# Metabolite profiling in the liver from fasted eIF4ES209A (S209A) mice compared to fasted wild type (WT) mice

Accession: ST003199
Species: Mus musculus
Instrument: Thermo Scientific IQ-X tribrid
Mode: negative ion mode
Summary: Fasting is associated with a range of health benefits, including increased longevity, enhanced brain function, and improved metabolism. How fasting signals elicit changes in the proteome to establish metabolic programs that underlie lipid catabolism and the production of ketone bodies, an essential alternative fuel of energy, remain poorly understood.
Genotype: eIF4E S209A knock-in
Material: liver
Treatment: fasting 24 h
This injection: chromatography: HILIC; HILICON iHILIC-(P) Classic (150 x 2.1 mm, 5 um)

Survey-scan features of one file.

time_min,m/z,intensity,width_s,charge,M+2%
4.43,250.990,1.4e4,6,-,-
4.43,293.052,1.2e4,6,-,-
4.43,224.917,1.2e4,6,-,-
4.43,288.946,9.2e3,6,-,-
4.43,185.093,8.9e3,33,-,-
4.43,537.665,8.3e3,23,2,-
4.45,147.045,1.2e5,9,1,-
4.45,136.028,2.5e4,9,-,-
4.45,515.680,2.0e4,19,2,-
4.45,282.098,1.9e4,98,1,-
4.45,528.688,8.1e3,30,-,-
4.45,172.987,8.0e3,9,-,-
4.48,128.040,8.0e4,8,-,-
4.48,195.045,4.3e4,19,-,-
4.48,164.077,2.8e4,9,-,-
4.48,164.079,2.7e4,9,-,-
4.48,128.042,2.5e4,9,-,-
4.48,135.036,2.2e4,8,-,-
4.48,245.103,2.2e4,11,-,-
4.48,286.056,1.9e4,8,-,-
4.48,276.016,1.7e4,6,-,-
4.48,525.160,8.2e3,20,-,-
4.50,339.123,6.3e4,11,1,-
4.50,328.045,6.1e4,9,1,-
4.50,279.060,5.3e4,8,-,-
4.50,128.041,5.2e4,8,-,-
4.50,129.032,1.9e4,11,-,-
4.50,462.192,1.6e4,11,-,-
4.50,226.083,1.5e4,9,-,-
4.50,264.074,1.4e4,8,-,-
4.50,215.104,1.3e4,27,-,-
4.50,128.044,9.3e3,8,-,-
4.53,126.020,1.1e5,8,-,-
4.53,372.105,6.4e4,9,1,-
4.53,525.665,4.6e4,22,2,-
4.53,514.672,3.8e4,20,2,-
4.53,227.961,3.6e4,9,-,-
4.53,150.017,3.4e4,9,-,-
4.53,196.029,2.3e4,9,-,-
4.53,388.100,9.0e3,6,-,-
4.53,236.060,7.9e3,17,-,-
4.56,254.698,8.8e4,28,3,-
4.56,236.078,4.7e4,9,-,-
4.56,182.013,4.3e4,9,-,-
4.56,317.126,4.0e4,11,1,-
4.56,82.030,3.6e4,23,-,-
4.56,128.029,2.7e4,11,-,-
4.56,220.029,2.6e4,9,-,-
4.56,344.035,2.4e4,25,-,-
4.56,229.048,2.3e4,8,-,-
4.56,176.057,2.3e4,9,-,-
4.56,302.052,2.2e4,9,-,-
4.56,216.051,1.6e4,8,-,-
4.56,393.085,1.5e4,8,-,-
4.56,253.093,1.4e4,9,-,-
4.56,292.997,1.0e4,6,-,-
4.56,135.066,9.4e3,8,-,-
4.56,267.074,9.1e3,8,-,-
4.58,101.024,1.2e5,16,1,-
4.58,161.046,1.0e5,12,1,-
4.58,349.162,9.8e4,11,1,-
4.58,113.024,5.1e4,12,-,-
4.58,230.115,3.5e4,9,-,-
4.58,253.050,2.8e4,9,-,-
4.58,159.030,1.3e4,14,-,-
4.58,296.114,1.2e4,23,-,-
4.58,302.136,9.4e3,8,-,-
4.58,219.021,8.5e3,8,-,-
4.58,193.061,8.5e3,6,-,-
4.58,218.013,7.9e3,6,-,-
4.61,513.665,7.2e4,20,2,-
4.61,176.002,6.8e4,9,-,-
4.61,322.114,5.1e4,11,1,-
4.61,501.665,2.8e4,20,2,-
4.61,144.067,1.9e4,11,-,-
4.61,132.868,1.9e4,16,-,-
4.61,208.986,1.9e4,19,-,-
4.61,513.161,1.3e4,17,-,-
4.61,134.865,1.3e4,16,-,-
4.61,499.649,1.1e4,16,-,-
4.61,137.024,9.1e3,16,-,-
4.61,267.110,8.1e3,8,-,-
4.63,360.072,1.2e5,9,1,-
4.63,98.025,1.0e5,70,-,-
4.63,500.657,1.9e4,20,2,-
4.63,154.062,1.3e4,13,-,-
4.63,173.082,1.2e4,11,-,-
4.63,295.998,1.1e4,8,-,-
4.63,346.133,1.1e4,13,-,-
4.63,512.657,8.6e3,20,-,-
4.63,167.035,7.6e3,8,-,-
4.63,126.056,7.5e3,146,-,-
4.66,243.124,7.0e4,11,1,-
4.66,125.900,5.5e4,27,-,-
4.66,213.113,2.8e4,13,-,-
4.66,127.897,1.9e4,27,-,-
4.66,487.649,1.2e4,16,2,-
4.66,240.088,9.4e3,68,-,-
4.66,183.103,9.3e3,27,-,-
4.66,382.550,8.4e3,30,-,-
